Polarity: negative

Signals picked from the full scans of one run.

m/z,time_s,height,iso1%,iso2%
118.989,454,6.6e0,-,-
197.803,455,3.2e1,-,-
162.981,455,1.1e1,-,-
125.906,455,8.8e0,-,-
122.892,456,9.1e0,-,-
187.851,456,6.7e0,-,-
707.261,456,5.1e0,-,-
103.918,456,1.3e1,-,-
136.898,456,6.8e0,-,-
138.864,456,5.1e0,-,-
122.897,456,5.1e0,-,-
102.947,457,2.6e1,-,-
134.892,457,1.2e1,-,-
329.222,457,7.1e0,-,-
176.841,457,8.0e0,-,-
100.930,459,1.5e1,-,-
180.857,459,8.1e0,-,-
178.975,460,6.1e0,-,-
177.848,460,6.1e0,-,-
168.838,461,2.3e1,-,-
199.804,461,1.4e1,-,-
206.974,461,1.1e1,-,-
172.831,461,3.1e1,-,-
146.939,462,1.2e1,-,-
190.921,462,5.1e0,-,-
134.983,462,1.1e1,-,-
141.870,462,1.1e1,-,-
162.985,464,9.1e0,-,-
103.923,465,1.0e1,-,-
206.964,465,9.1e0,-,-
164.837,465,8.1e0,-,-
118.930,465,6.6e0,-,-
161.861,466,1.8e1,-,-
143.868,466,1.1e1,-,-
218.858,466,5.8e0,-,-
127.868,467,3.3e1,-,-
172.827,467,2.5e1,-,-
173.869,467,1.9e1,-,-
162.838,467,2.4e1,-,-
162.981,467,1.0e1,-,-
174.829,468,1.6e1,-,-
134.892,468,1.4e1,-,-
101.937,468,1.2e1,-,-
134.989,468,9.1e0,-,-
117.938,468,1.5e1,-,-
137.007,469,4.2e1,-,-
103.918,469,1.3e1,-,-
136.879,469,1.2e1,-,-
145.931,469,9.2e0,-,-
122.894,469,8.1e0,-,-
146.884,469,5.1e0,-,-
101.933,470,6.1e0,-,-
127.872,470,2.1e1,-,-
197.804,470,2.1e1,-,-
180.864,470,1.4e1,-,-
218.871,470,6.2e0,-,-
563.078,471,9.1e0,-,-
103.918,472,1.3e1,-,-
164.838,473,1.1e1,-,-
143.870,473,9.1e0,-,-
199.856,473,8.7e0,-,-
118.929,473,8.1e0,-,-
176.837,473,6.1e0,-,-
134.986,474,1.0e1,-,-
562.102,474,1.0e1,-,-
160.841,475,3.4e1,-,-
100.929,475,1.6e1,-,-
173.870,475,1.1e1,-,-
144.917,475,5.1e0,-,-
161.862,475,1.6e1,-,-
195.807,476,1.8e1,-,-
129.867,476,5.9e0,-,-
206.967,477,1.1e1,-,-
117.929,478,1.2e1,-,-
159.868,478,1.5e1,-,-
146.934,479,1.5e1,-,-
197.810,479,2.9e1,-,-
564.100,480,9.9e0,-,-
170.832,480,3.5e1,-,-
127.869,480,2.4e1,-,-
170.834,481,3.1e1,-,-
134.989,482,1.1e1,-,-
206.974,482,9.9e0,-,-
141.866,482,1.2e1,-,-
134.986,483,1.2e1,-,-
101.939,483,8.2e0,-,-
517.098,483,8.1e0,-,-
552.065,483,7.8e0,-,-
178.861,483,1.1e1,-,-
134.895,484,1.2e1,-,-
173.872,484,1.1e1,-,-
100.935,484,1.7e1,-,-
134.887,484,9.6e0,-,-
187.851,484,7.0e0,-,-
197.808,485,2.9e1,-,-
123.907,485,6.1e0,-,-
117.925,485,1.5e1,-,-
172.831,486,3.1e1,-,-
178.981,486,7.1e0,-,-
146.935,487,1.6e1,-,-
134.892,487,9.5e0,-,-
125.873,488,4.4e1,-,-
207.836,488,9.1e0,-,-
145.927,488,1.5e1,-,-
206.971,489,1.4e1,-,-
129.866,489,8.7e0,-,-
162.838,489,2.7e1,-,-
174.832,490,1.5e1,-,-
173.874,490,1.3e1,-,-
122.890,490,7.0e0,-,-
168.835,491,2.3e1,-,-
534.091,491,7.1e0,-,-
126.882,491,6.1e0,-,-
102.949,492,2.2e1,-,-
162.983,492,1.3e1,-,-
136.875,492,8.7e0,-,-
173.869,493,7.6e0,-,-
125.869,493,2.9e1,-,-
195.809,493,2.3e1,-,-
161.866,493,1.5e1,-,-
143.866,493,1.0e1,-,-
101.941,493,7.4e0,-,-
160.839,494,2.3e1,-,-
174.825,496,1.6e1,-,-
153.867,496,8.1e0,-,-
562.093,497,1.6e1,-,-
206.977,497,1.2e1,-,-
199.850,497,9.1e0,-,-
122.895,497,8.8e0,-,-
127.866,497,2.5e1,-,-
183.008,497,1.3e1,-,-
112.985,498,5.7e0,-,-
137.007,498,5.0e1,-,-
117.925,498,1.7e1,-,-
129.867,498,7.1e0,-,-
197.805,499,3.0e1,-,-
172.829,499,2.7e1,11,52
159.871,499,1.7e1,-,-
141.868,499,1.1e1,-,-
186.873,499,5.1e0,-,-
199.799,500,1.4e1,-,-
125.872,501,3.3e1,-,-
160.842,501,2.4e1,-,-
187.847,501,5.1e0,-,-
102.947,501,3.1e1,-,-
206.969,501,1.4e1,-,-
134.891,502,1.5e1,-,-
117.930,502,1.5e1,-,-
164.834,502,1.1e1,-,-
207.834,502,7.1e0,-,-
188.844,502,6.1e0,-,-
127.871,503,3.0e1,-,-
168.835,503,2.6e1,-,-
162.842,503,2.6e1,-,-
118.989,503,8.1e0,-,-
122.890,503,8.1e0,-,-
146.935,503,1.5e1,-,-
373.942,503,8.1e0,-,-
157.868,504,7.1e0,-,-
208.834,504,6.1e0,-,-
197.801,505,2.1e1,-,-
176.828,506,6.1e0,-,-
170.836,507,2.6e1,-,-
182.854,507,6.1e0,-,-
188.850,507,5.9e0,-,-
201.804,507,5.2e0,-,-
117.926,507,1.8e1,-,-
112.985,507,6.1e0,-,-
180.858,508,7.1e0,-,-
134.887,509,1.3e1,-,-
173.865,509,8.1e0,-,-
162.837,510,2.9e1,-,-
125.875,510,3.5e1,-,-
199.806,510,2.3e1,-,-
125.926,510,6.2e0,-,-
115.918,511,3.0e1,-,-
163.857,511,1.4e1,-,-
157.860,511,9.3e0,-,-
160.840,511,3.2e1,-,-
170.832,512,3.4e1,-,-
174.831,513,1.5e1,-,-
223.035,514,5.1e0,-,-
115.921,515,2.9e1,-,-
146.940,515,1.2e1,-,-
135.905,515,8.1e0,-,-
117.927,516,1.9e1,-,-
153.874,516,9.9e0,-,-
173.872,516,9.7e0,-,-
144.916,516,6.1e0,-,-
165.857,516,6.1e0,-,-
126.886,516,6.1e0,-,-
129.871,516,8.6e0,-,-
160.845,517,2.8e1,-,-
100.929,517,1.4e1,-,-
649.127,517,6.1e0,-,-
125.871,517,3.7e1,-,-
145.930,517,1.1e1,-,-
170.836,518,3.9e1,-,-
103.922,518,1.2e1,-,-
144.924,518,5.1e0,-,-
174.830,518,1.8e1,-,-
115.920,519,3.4e1,-,-
207.843,520,8.0e0,-,-
103.920,521,1.5e1,-,-
126.878,521,6.3e0,-,-
115.917,521,2.9e1,-,-
151.871,521,8.0e0,-,-
135.893,521,6.1e0,-,-
183.007,522,1.5e1,-,-
199.801,523,1.8e1,-,-
146.939,523,9.1e0,-,-
169.894,523,6.1e0,-,-
182.859,523,8.1e0,-,-
176.833,524,1.1e1,-,-
144.912,524,5.6e0,-,-
172.832,524,3.2e1,-,-
197.809,525,4.6e1,-,-
160.842,525,3.9e1,-,-
143.864,525,1.2e1,-,-
195.810,525,3.0e1,-,-
168.838,525,2.7e1,-,-
100.930,526,1.7e1,-,-
170.833,526,3.9e1,-,-
162.981,527,1.0e1,-,-
178.977,527,8.1e0,-,-
125.929,527,7.1e0,-,-
163.860,527,1.4e1,-,-
206.967,527,9.1e0,-,-
134.983,527,9.1e0,-,-
103.918,529,1.5e1,-,-
169.895,529,7.1e0,-,-
162.838,529,3.3e1,-,-
145.930,529,1.2e1,-,-
126.875,529,5.1e0,-,-
197.805,530,3.8e1,-,-
216.844,531,7.3e0,-,-
174.881,531,6.8e0,-,-
127.870,531,2.5e1,-,-
179.844,531,7.1e0,-,-
112.979,531,6.1e0,-,-
150.907,531,6.1e0,-,-
164.839,532,1.4e1,-,-
122.894,532,8.1e0,-,-
199.803,533,2.2e1,-,-
151.875,533,8.0e0,-,-
143.869,533,9.1e0,-,-
128.917,533,6.1e0,-,-
114.932,534,8.4e0,-,-
190.921,534,8.1e0,-,-
157.869,534,5.7e0,-,-
102.945,534,2.7e1,-,-
161.862,535,1.2e1,-,-
136.874,535,9.9e0,-,-
344.858,535,5.1e0,-,-
115.919,536,3.0e1,-,-
162.835,536,2.7e1,-,-
520.057,536,3.0e1,-,-
647.329,536,1.1e1,-,-
173.873,536,1.0e1,-,-
528.087,537,2.0e1,-,-
134.890,537,1.8e1,-,-
180.857,537,1.0e1,-,-
339.200,537,6.1e0,-,-
168.835,538,3.4e1,-,-
137.005,538,3.1e1,-,-
636.978,538,8.1e0,-,-
512.025,539,2.3e1,-,-
174.829,539,2.3e1,-,-
100.933,539,1.6e1,-,-
206.970,539,1.3e1,-,-
162.839,540,2.3e1,-,-
145.926,540,9.0e0,-,-
647.008,540,1.5e1,-,-
103.921,541,1.3e1,-,-
527.090,541,6.1e0,-,-
178.870,543,9.1e0,-,-
134.984,543,9.1e0,-,-
101.945,543,8.1e0,-,-
161.869,544,1.6e1,-,-
129.871,544,8.1e0,-,-
236.105,544,5.7e1,-,-
134.890,544,1.3e1,-,-
114.935,544,1.0e1,-,-
221.151,545,3.2e1,-,-
197.810,545,2.8e1,-,-
368.976,545,1.5e1,-,-
512.029,545,3.0e1,-,-
174.876,546,6.7e0,-,-
510.033,546,3.1e1,-,-
237.106,546,1.2e1,-,-
293.170,547,3.1e1,-,-
206.967,547,1.3e1,-,-
162.979,547,1.3e1,-,-
183.009,547,1.3e1,-,-
170.832,548,4.7e1,-,-
168.835,548,3.1e1,-,-
115.918,548,3.0e1,-,-
195.811,548,2.9e1,-,-
221.148,548,2.9e1,-,-
141.867,548,1.6e1,-,-
532.082,548,1.2e1,-,-
102.946,548,1.9e1,-,-
528.094,549,1.0e1,-,-
162.834,550,2.9e1,-,-
159.866,550,1.4e1,-,-
168.838,551,2.7e1,-,-
100.926,551,1.6e1,-,-
522.041,551,8.1e0,-,-
117.931,551,1.8e1,-,-
237.111,552,8.7e0,-,-
513.049,552,7.1e0,-,-
114.933,552,9.1e0,-,-
125.918,552,7.1e0,-,-
236.104,553,5.1e1,-,-
153.870,553,1.2e1,-,-
177.851,553,7.1e0,-,-
102.949,554,1.6e1,-,-
501.133,554,9.1e0,-,-
180.865,554,8.1e0,-,-
170.835,554,4.9e1,-,-
172.831,554,4.8e1,-,-
221.152,554,3.0e1,-,-
173.871,555,9.1e0,-,-
162.838,555,3.2e1,-,-
528.078,555,1.6e1,-,-
512.034,555,1.5e1,-,-
159.873,556,1.3e1,-,-
146.940,556,7.1e0,-,-
531.088,557,3.4e1,-,-
127.871,557,2.3e1,-,-
199.805,557,2.6e1,-,-
520.058,558,2.5e1,-,-
556.016,558,1.2e1,-,-
103.918,559,1.0e1,-,-
182.858,559,7.1e0,-,-
100.930,559,2.0e1,-,-
136.871,559,1.9e1,-,-
161.861,559,1.4e1,-,-
122.894,559,8.1e0,-,-
405.253,559,6.1e0,-,-
117.927,560,2.3e1,-,-
162.978,560,1.1e1,-,-
168.837,561,3.8e1,-,-
137.009,561,3.8e1,-,-
510.022,561,1.9e1,-,-
112.985,561,7.1e0,-,-
522.058,561,7.1e0,-,-
134.892,562,2.2e1,-,-
118.988,562,6.9e0,-,-
165.861,562,6.1e0,-,-
170.832,562,4.6e1,-,-
114.932,562,8.3e0,-,-
164.839,563,1.5e1,-,-
206.971,563,8.1e0,-,-
101.936,563,6.2e0,-,-
128.929,563,6.1e0,-,-
100.926,563,1.4e1,-,-
183.014,563,1.2e1,-,-
157.858,563,8.0e0,-,-
172.834,564,4.6e1,-,-
115.919,564,3.9e1,-,-
137.006,564,3.8e1,-,-
199.801,565,2.4e1,-,-
122.893,565,8.1e0,-,-
368.975,565,2.6e1,-,-
134.991,565,6.1e0,-,-
160.845,566,4.5e1,-,-
103.921,568,1.4e1,-,-
293.184,568,1.3e1,-,-
160.841,568,4.4e1,-,-
168.988,569,8.1e0,-,-
197.809,569,5.9e1,-,-
102.948,569,3.0e1,-,-
155.865,569,5.1e0,-,-
163.871,570,9.1e0,-,-
184.876,570,6.1e0,-,-
157.866,571,8.5e0,-,-
195.811,572,3.9e1,-,-
199.805,572,3.4e1,-,-
159.872,572,1.6e1,-,-
174.828,572,1.3e1,-,-
101.941,572,8.1e0,-,-
118.983,572,5.1e0,-,-
195.808,573,5.1e1,-,-
135.899,573,1.0e1,-,-
117.928,574,2.4e1,-,-
395.241,574,1.0e1,-,-
138.867,574,6.1e0,-,-
160.844,575,5.0e1,-,-
134.896,575,1.3e1,-,-
114.934,575,8.1e0,-,-
102.951,575,2.1e1,-,-
201.804,575,9.1e0,-,-
122.892,575,9.1e0,-,-
318.707,575,6.1e0,-,-
126.878,576,6.1e0,-,-
129.867,576,1.4e1,-,-
339.202,576,1.1e1,-,-
197.806,577,6.2e1,-,-
173.864,577,7.1e0,-,-
